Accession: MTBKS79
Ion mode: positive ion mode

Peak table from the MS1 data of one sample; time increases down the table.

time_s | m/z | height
2508 | 338.345 | 1.4e4
2508 | 640.286 | 9.6e3
2509 | 835.534 | 4.2e4
2509 | 266.232 | 3.3e4
2509 | 358.368 | 2.4e4
2509 | 249.206 | 1.9e4
2509 | 712.489 | 1.7e4
2509 | 235.185 | 9.2e3
2509 | 778.559 | 8.4e3
2511 | 380.037 | 2.2e4
2511 | 496.333 | 1.3e4
2513 | 327.271 | 1.7e4
2513 | 721.444 | 9.5e3
2515 | 189.017 | 1.6e4
2515 | 1146.754 | 1.2e4
2515 | 376.021 | 1.2e4
2515 | 710.451 | 1.0e4
2515 | 704.514 | 9.7e3
2517 | 778.523 | 2.7e4
2517 | 606.384 | 1.2e4
2517 | 811.903 | 1.1e4
2519 | 778.499 | 2.2e4
2520 | 382.029 | 2.8e4
2520 | 711.483 | 1.4e4
2522 | 835.517 | 1.4e4
2522 | 117.589 | 1.1e4
2522 | 728.366 | 8.7e3
2524 | 746.505 | 1.4e4
2524 | 341.250 | 1.3e4
2526 | 709.510 | 1.1e4
2526 | 745.466 | 9.2e3
2528 | 1102.637 | 1.0e4
2530 | 541.281 | 3.1e4
2530 | 710.470 | 1.3e4
2532 | 1118.764 | 1.6e4
2532 | 378.018 | 1.2e4
2532 | 810.454 | 9.3e3
2532 | 1124.754 | 8.8e3
2532 | 391.284 | 8.6e3
2534 | 381.035 | 3.7e4
2534 | 309.998 | 2.2e4
2534 | 850.544 | 1.4e4
2534 | 189.019 | 1.3e4
2534 | 188.021 | 1.3e4
2534 | 376.022 | 1.3e4
2536 | 1219.776 | 1.3e4
2538 | 382.029 | 2.9e4
2538 | 522.355 | 1.1e4
2538 | 826.560 | 1.1e4
2540 | 480.308 | 3.6e4
2542 | 1101.770 | 1.1e4
2542 | 647.391 | 1.0e4
2542 | 377.048 | 1.0e4
2543 | 695.465 | 3.1e4
2543 | 117.589 | 1.4e4
2543 | 685.507 | 1.1e4
2545 | 592.502 | 2.8e4
2545 | 709.496 | 1.7e4
2545 | 610.296 | 1.6e4
2545 | 754.555 | 1.6e4
2545 | 189.018 | 1.5e4
2545 | 612.208 | 1.3e4
2545 | 779.527 | 1.3e4
2545 | 672.468 | 1.1e4
2545 | 688.491 | 9.7e3
2545 | 778.559 | 9.2e3
2547 | 780.545 | 1.7e4
2547 | 1118.794 | 9.8e3
2547 | 612.290 | 9.8e3
2549 | 583.414 | 3.3e4
2549 | 852.561 | 1.6e4
2549 | 1318.760 | 1.3e4
2549 | 608.267 | 1.1e4
2549 | 716.523 | 1.1e4
2549 | 1119.768 | 1.1e4
2551 | 609.269 | 2.7e4
2551 | 640.287 | 1.2e4
2551 | 224.186 | 1.2e4
2551 | 249.207 | 1.1e4
2553 | 382.029 | 3.0e4
2553 | 188.019 | 2.6e4
2553 | 551.425 | 8.7e3
2555 | 308.000 | 2.2e4
2555 | 189.015 | 1.4e4
2555 | 327.271 | 1.4e4
2555 | 342.732 | 9.8e3
2557 | 561.842 | 1.3e4
2557 | 748.475 | 1.0e4
2557 | 304.646 | 8.9e3
2559 | 1124.722 | 1.8e4
2559 | 711.483 | 1.6e4
2559 | 726.471 | 1.0e4
2559 | 377.047 | 9.7e3
2561 | 480.157 | 1.9e4
2563 | 540.603 | 1.1e4
2563 | 1124.754 | 9.3e3
2565 | 308.000 | 2.6e4
2565 | 309.997 | 2.2e4
2565 | 932.575 | 1.4e4
2565 | 711.513 | 1.0e4
